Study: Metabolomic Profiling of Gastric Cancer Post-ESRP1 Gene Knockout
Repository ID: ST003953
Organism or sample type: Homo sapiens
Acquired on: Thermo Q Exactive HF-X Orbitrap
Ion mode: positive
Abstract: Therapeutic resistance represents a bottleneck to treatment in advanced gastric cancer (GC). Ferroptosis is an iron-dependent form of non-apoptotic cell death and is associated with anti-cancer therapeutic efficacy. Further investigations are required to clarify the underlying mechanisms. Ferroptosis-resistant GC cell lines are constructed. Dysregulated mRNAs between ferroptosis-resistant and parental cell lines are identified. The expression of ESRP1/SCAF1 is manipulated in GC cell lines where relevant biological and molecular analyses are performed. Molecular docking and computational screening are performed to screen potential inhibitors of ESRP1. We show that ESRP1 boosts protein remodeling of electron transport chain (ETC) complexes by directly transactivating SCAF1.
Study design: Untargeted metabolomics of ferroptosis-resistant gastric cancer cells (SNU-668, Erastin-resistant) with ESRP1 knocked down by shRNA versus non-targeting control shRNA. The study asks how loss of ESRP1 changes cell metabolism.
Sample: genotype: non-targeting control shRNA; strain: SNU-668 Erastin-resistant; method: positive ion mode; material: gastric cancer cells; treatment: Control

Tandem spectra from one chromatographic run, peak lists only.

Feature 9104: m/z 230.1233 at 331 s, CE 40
68.983; 55 | 82.014; 9 | 84.959; 15 |
86.993; 98 | 100.023; 6 | 105.004; 69 |
106.003; 9 | 110.008; 21 | 115.026; 7 |
128.019; 51 | 129.020; 8 | 129.040; 10 |
147.050; 100 | 165.061; 18 | 170.065; 18 |
189.096; 7 | 190.988; 10

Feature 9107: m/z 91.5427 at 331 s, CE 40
56.965; 16 | 57.017; 8 | 62.024; 14 |
65.039; 30 | 66.023; 15 | 68.028; 10 |
70.999; 8 | 71.029; 66 | 73.047; 75 |
80.037; 13 | 82.014; 100 | 83.015; 15 |
84.012; 16

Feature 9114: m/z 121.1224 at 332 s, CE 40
65.039; 50 | 79.055; 49 | 91.055; 74 |
93.070; 93 | 103.054; 58 | 104.058; 100

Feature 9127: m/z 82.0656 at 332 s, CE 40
55.055; 8 | 62.024; 56 | 71.030; 100 |
80.035; 3

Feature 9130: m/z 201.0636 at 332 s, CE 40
58.954; 27 | 58.998; 13 | 76.964; 54 |
77.965; 6 | 82.014; 7 | 94.975; 9 |
98.978; 9 | 99.030; 7 | 99.980; 52 |
100.025; 8 | 100.981; 7 | 113.964; 6 |
116.989; 10 | 117.040; 15 | 117.990; 93 |
118.065; 10 | 118.992; 10 | 119.055; 11 |
119.071; 11 | 126.973; 5 | 134.999; 10 |
136.000; 32 | 137.022; 19 | 137.066; 5 |
140.056; 6 | 141.007; 7 | 144.982; 11 |
155.043; 25 | 156.038; 100 | 157.071; 8 |
160.036; 12 | 162.993; 12 | 172.978; 10 |
178.046; 10 | 190.988; 32 | 191.988; 10

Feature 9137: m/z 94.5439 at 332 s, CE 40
53.019; 3 | 62.024; 70 | 63.023; 12 |
71.030; 100 | 72.028; 22 | 80.035; 2 |
82.014; 15 | 83.015; 2 | 84.012; 2

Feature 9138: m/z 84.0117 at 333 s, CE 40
53.003; 4 | 55.055; 2 | 56.050; 4 |
56.058; 3 | 63.023; 43 | 72.028; 100 |
81.034; 4 | 84.012; 13

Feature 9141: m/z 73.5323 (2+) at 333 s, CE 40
55.055; 4 | 62.024; 38 | 62.525; 8 |
63.023; 4 | 71.030; 100 | 71.530; 15 |
72.028; 10 | 80.035; 4 | 82.014; 19 |
83.015; 2 | 91.058; 3 | 100.025; 15 |
101.025; 2

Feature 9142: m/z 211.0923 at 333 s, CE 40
59.049; 5 | 68.983; 57 | 69.983; 6 |
82.014; 20 | 86.993; 74 | 87.994; 11 |
91.055; 3 | 100.024; 12 | 105.003; 40 |
106.004; 7 | 110.009; 42 | 111.009; 6 |
128.019; 100 | 129.020; 14 | 129.039; 7 |
146.030; 5 | 146.938; 5 | 147.050; 55 |
148.052; 8 | 151.036; 6 | 164.992; 4 |
165.061; 10 | 170.034; 4 | 170.066; 13 |
182.957; 6 | 192.941; 7

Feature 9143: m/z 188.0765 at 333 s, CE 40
68.983; 51 | 82.014; 2 | 86.993; 100 |
100.024; 4 | 105.003; 73 | 110.009; 5 |
118.035; 2 | 118.066; 2 | 123.014; 4 |
128.019; 12 | 129.040; 4 | 146.031; 5 |
146.060; 6 | 147.050; 40 | 165.061; 6

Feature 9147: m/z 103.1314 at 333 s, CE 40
58.066; 2 | 60.081; 4 | 61.085; 4 |
62.024; 36 | 71.030; 100 | 80.035; 7 |
82.014; 32 | 83.016; 3 | 100.025; 34 |
101.026; 4 | 103.131; 10

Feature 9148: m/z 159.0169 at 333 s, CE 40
58.954; 39 | 58.998; 23 | 76.964; 64 |
77.009; 5 | 82.014; 17 | 94.975; 14 |
99.029; 17 | 99.980; 50 | 100.024; 20 |
100.981; 4 | 112.985; 2 | 113.964; 4 |
117.040; 47 | 117.990; 100 | 118.041; 9 |
118.992; 7 | 119.037; 4 | 119.055; 12 |
131.086; 3 | 135.050; 9 | 136.001; 32 |
137.001; 4 | 137.024; 5 | 137.066; 4 |
140.055; 7 | 141.007; 3 | 155.032; 6 |
157.070; 2

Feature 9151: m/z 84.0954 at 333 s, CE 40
53.003; 3 | 56.050; 3 | 56.058; 3 |
63.023; 45 | 72.028; 100 | 81.034; 5

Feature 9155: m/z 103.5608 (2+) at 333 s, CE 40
58.066; 3 | 60.081; 3 | 61.085; 3 |
62.024; 39 | 62.525; 5 | 63.023; 5 |
71.030; 100 | 71.530; 19 | 72.028; 15 |
80.035; 8 | 80.535; 2 | 82.014; 30 |
82.538; 5 | 83.015; 5 | 84.012; 4 |
100.025; 37 | 101.026; 6 | 102.022; 5 |
118.035; 5

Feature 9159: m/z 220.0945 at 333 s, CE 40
58.954; 23 | 58.998; 6 | 76.964; 100 |
77.965; 12 | 82.104; 4 | 84.961; 5 |
94.975; 15 | 99.980; 32 | 100.977; 4 |
117.991; 52 | 118.990; 8 | 119.056; 6 |
136.000; 21 | 137.000; 9 | 137.021; 48 |
137.062; 5 | 155.032; 43 | 160.037; 24 |
163.995; 7 | 164.992; 9 | 173.978; 13 |
174.975; 7 | 178.048; 20 | 179.071; 5 |
191.991; 17 | 192.986; 18 | 197.078; 8 |
201.973; 25 | 202.971; 22 | 205.159; 13

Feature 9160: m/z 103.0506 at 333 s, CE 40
58.066; 2 | 60.081; 4 | 61.085; 4 |
62.024; 41 | 71.030; 100 | 80.035; 9 |
82.014; 33 | 83.015; 4 | 100.025; 37 |
101.026; 4 | 103.054; 5

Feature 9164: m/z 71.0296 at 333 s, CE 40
55.055; 27 | 56.050; 3 | 57.058; 8 |
62.024; 33 | 62.525; 6 | 63.023; 6 |
71.030; 100

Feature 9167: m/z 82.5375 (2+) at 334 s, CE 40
53.019; 2 | 55.055; 11 | 62.024; 63 |
62.525; 11 | 63.023; 8 | 71.030; 100 |
71.530; 18 | 72.028; 14 | 80.035; 3 |
82.537; 2 | 100.025; 12

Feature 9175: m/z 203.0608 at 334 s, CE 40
58.998; 19 | 59.999; 7 | 60.951; 32 |
60.995; 8 | 78.962; 70 | 79.962; 6 |
82.014; 8 | 96.972; 11 | 99.029; 12 |
100.025; 13 | 100.975; 11 | 101.025; 7 |
101.977; 61 | 117.040; 22 | 118.040; 12 |
118.986; 11 | 119.055; 12 | 119.988; 100 |
120.056; 6 | 120.988; 10 | 136.996; 11 |
137.998; 41 | 139.019; 19 | 143.004; 7 |
145.033; 8 | 146.981; 9 | 157.039; 23 |
157.072; 9 | 162.033; 15 | 164.992; 13 |
174.975; 7 | 175.080; 6 | 179.989; 8 |
180.044; 17 | 180.959; 15 | 192.988; 28

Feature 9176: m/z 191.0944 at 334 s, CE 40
68.983; 31 | 69.983; 5 | 70.980; 53 |
82.014; 17 | 82.024; 3 | 86.993; 15 |
87.994; 7 | 88.990; 100 | 100.025; 8 |
105.003; 8 | 105.963; 4 | 106.004; 5 |
107.001; 73 | 109.101; 3 | 110.009; 31 |
125.011; 8 | 128.019; 68 | 131.038; 3 |
133.065; 5 | 146.030; 6 | 149.023; 20 |
149.048; 40 | 149.074; 5 | 162.948; 5 |
167.058; 12 | 172.976; 4 | 180.960; 14

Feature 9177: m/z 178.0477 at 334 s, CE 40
58.954; 29 | 58.998; 9 | 59.050; 4 |
65.012; 2 | 76.964; 100 | 77.965; 7 |
91.054; 4 | 94.975; 18 | 95.086; 2 |
95.977; 3 | 97.000; 3 | 99.980; 32 |
100.981; 4 | 115.012; 12 | 117.040; 5 |
117.991; 63 | 118.040; 2 | 118.992; 11 |
119.055; 8 | 119.085; 2 | 121.101; 3 |
136.001; 25 | 137.001; 7 | 137.022; 26 |
137.065; 3 | 138.025; 2 | 155.008; 3 |
155.035; 24 | 157.069; 3 | 160.038; 6 |
175.080; 2 | 178.047; 4

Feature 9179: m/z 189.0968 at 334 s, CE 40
68.983; 44 | 69.983; 5 | 86.993; 100 |
87.994; 13 | 105.003; 90 | 106.004; 11 |
123.013; 7 | 123.992; 2 | 129.040; 4 |
147.050; 37 | 148.051; 7 | 165.061; 6

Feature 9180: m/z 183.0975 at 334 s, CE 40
56.943; 8 | 58.998; 19 | 60.951; 4 |
72.938; 4 | 77.009; 4 | 77.039; 6 |
82.014; 34 | 83.016; 3 | 95.049; 5 |
97.969; 9 | 99.029; 14 | 100.024; 43 |
100.981; 4 | 101.025; 5 | 101.978; 12 |
105.034; 100 | 106.037; 6 | 113.964; 32 |
116.989; 6 | 117.040; 29 | 118.035; 8 |
118.992; 8 | 119.055; 16 | 119.988; 21 |
134.999; 7 | 135.050; 6 | 137.065; 7 |
137.998; 6 | 140.056; 15 | 141.958; 8 |
142.071; 7 | 143.003; 3 | 158.066; 4 |
159.969; 4 | 162.994; 8 | 172.978; 4

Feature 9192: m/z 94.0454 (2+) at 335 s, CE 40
53.019; 2 | 62.024; 64 | 62.525; 11 |
63.023; 8 | 71.030; 100 | 71.530; 20 |
72.028; 14 | 73.532; 2 | 80.035; 3 |
82.014; 12 | 82.537; 3 | 100.025; 8

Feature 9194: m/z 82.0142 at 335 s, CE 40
55.055; 8 | 62.024; 54 | 71.030; 100 |
80.035; 3 | 82.014; 16

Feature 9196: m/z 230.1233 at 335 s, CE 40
68.983; 56 | 82.014; 11 | 84.960; 14 |
86.993; 100 | 87.993; 6 | 105.003; 54 |
110.008; 19 | 110.088; 6 | 122.084; 6 |
128.019; 51 | 129.039; 11 | 131.054; 8 |
147.050; 83 | 148.051; 12 | 164.991; 7 |
165.060; 19 | 170.065; 18 | 183.956; 7 |
184.954; 7 | 189.097; 6 | 190.986; 13 |
206.922; 8

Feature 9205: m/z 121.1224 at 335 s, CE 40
65.039; 96 | 91.055; 99 | 93.070; 100 |
104.058; 60 | 107.073; 67

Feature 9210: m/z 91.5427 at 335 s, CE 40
62.024; 14 | 65.039; 35 | 66.022; 16 |
66.981; 8 | 70.998; 14 | 71.029; 52 |
72.028; 11 | 73.047; 82 | 80.037; 12 |
82.014; 100 | 83.015; 13 | 84.011; 16

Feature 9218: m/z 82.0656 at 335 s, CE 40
55.055; 8 | 62.024; 51 | 71.030; 100 |
80.035; 4

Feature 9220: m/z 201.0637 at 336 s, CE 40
58.954; 27 | 58.998; 14 | 76.964; 54 |
77.965; 6 | 82.015; 8 | 94.975; 9 |
98.978; 16 | 99.030; 8 | 99.980; 53 |
100.025; 9 | 100.981; 6 | 116.988; 14 |
117.040; 19 | 117.990; 94 | 118.065; 10 |
118.992; 13 | 119.057; 11 | 119.072; 13 |
126.973; 8 | 134.999; 13 | 136.001; 30 |
137.022; 15 | 140.056; 5 | 141.006; 7 |
142.072; 6 | 144.983; 13 | 155.048; 29 |
156.038; 100 | 157.071; 9 | 160.037; 11 |
162.993; 17 | 163.995; 5 | 172.978; 17 |
178.046; 11 | 190.988; 41 | 191.989; 11

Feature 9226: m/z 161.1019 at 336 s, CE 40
58.998; 59 | 59.955; 10 | 59.999; 16 |
60.951; 38 | 60.996; 9 | 68.982; 8 |
76.964; 8 | 77.009; 14 | 77.965; 18 |
78.961; 66 | 83.015; 7 | 84.011; 6 |
96.972; 15 | 99.029; 17 | 100.025; 7 |
100.981; 8 | 101.026; 16 | 101.977; 47 |
102.022; 8 | 110.009; 11 | 117.040; 35 |
118.041; 12 | 118.991; 17 | 119.040; 15 |
119.054; 15 | 119.988; 100 | 120.023; 8 |
120.988; 7 | 121.053; 6 | 128.019; 26 |
133.035; 17 | 133.065; 34 | 135.050; 6 |
137.066; 6 | 137.998; 34 | 157.071; 12

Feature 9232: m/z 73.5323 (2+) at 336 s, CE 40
50.517; 2 | 55.055; 4 | 56.050; 2 |
62.024; 45 | 62.525; 7 | 63.023; 5 |
71.030; 100 | 71.530; 16 | 72.028; 12 |
80.035; 5 | 82.014; 19 | 83.015; 2 |
84.011; 2 | 91.057; 4 | 100.024; 17 |
101.026; 3

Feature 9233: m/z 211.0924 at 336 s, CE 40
59.050; 4 | 68.983; 54 | 69.984; 5 |
70.066; 4 | 82.014; 17 | 83.016; 3 |
86.993; 72 | 87.995; 3 | 94.907; 3 |
100.025; 11 | 104.848; 3 | 105.003; 39 |
106.004; 5 | 110.009; 40 | 111.010; 5 |
128.019; 100 | 128.040; 6 | 129.020; 14 |
129.040; 7 | 135.891; 3 | 146.032; 5 |
147.050; 62 | 148.052; 6 | 164.949; 4 |
165.062; 11 | 170.067; 13 | 182.110; 5 |
182.958; 6 | 192.943; 8

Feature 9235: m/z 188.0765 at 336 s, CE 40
68.983; 55 | 82.014; 2 | 86.993; 100 |
100.024; 3 | 105.003; 73 | 110.009; 5 |
118.065; 3 | 123.014; 4 | 128.019; 11 |
129.040; 5 | 146.031; 5 | 146.060; 5 |
147.050; 38 | 165.061; 6

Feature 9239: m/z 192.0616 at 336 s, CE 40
57.071; 4 | 68.982; 22 | 69.984; 4 |
70.980; 5 | 73.042; 4 | 82.014; 27 |
86.993; 13 | 88.991; 16 | 90.903; 4 |
100.024; 14 | 105.071; 5 | 107.001; 7 |
110.009; 37 | 128.019; 100 | 129.020; 14 |
133.066; 7 | 146.030; 5 | 147.049; 10 |
149.073; 4 | 170.067; 17 | 181.035; 5 |
181.959; 8 | 182.957; 13

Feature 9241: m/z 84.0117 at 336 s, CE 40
53.003; 4 | 55.055; 3 | 56.050; 2 |
56.058; 3 | 63.023; 45 | 72.028; 100 |
81.034; 4 | 84.012; 12

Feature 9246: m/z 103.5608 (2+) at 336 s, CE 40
58.066; 2 | 60.082; 4 | 61.085; 3 |
62.024; 37 | 62.525; 6 | 63.023; 5 |
71.030; 100 | 71.530; 18 | 72.028; 15 |
73.532; 2 | 80.035; 6 | 80.536; 3 |
82.014; 31 | 82.537; 6 | 83.015; 6 |
84.012; 4 | 100.025; 35 | 101.026; 6 |
102.022; 5 | 118.035; 4

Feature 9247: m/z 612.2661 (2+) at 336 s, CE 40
86.097; 20 | 87.055; 5 | 88.040; 55 |
130.050; 12 | 133.061; 10 | 158.045; 12 |
185.055; 5 | 224.642; 4 | 231.061; 8 |
248.088; 6 | 260.163; 6 | 281.183; 8 |
281.686; 5 | 316.703; 6 | 417.234; 5 |
448.276; 4 | 474.735; 6 | 488.721; 5 |
489.229; 5 | 516.298; 4 | 519.305; 5 |
525.238; 8 | 525.741; 4 | 533.751; 6 |
534.248; 5 | 546.242; 23 | 546.743; 17 |
547.240; 7 | 555.249; 6 | 567.759; 4 |
594.746; 5 | 603.282; 7 | 603.755; 73 |
604.253; 46 | 604.754; 24 | 612.268; 100

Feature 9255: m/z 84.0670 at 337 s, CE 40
53.003; 3 | 56.050; 3 | 56.058; 4 |
63.023; 42 | 72.028; 100 | 81.034; 5

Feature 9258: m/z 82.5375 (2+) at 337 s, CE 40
55.055; 11 | 62.024; 61 | 62.525; 11 |
63.023; 8 | 71.030; 100 | 71.530; 20 |
72.028; 14 | 80.035; 2 | 100.025; 10
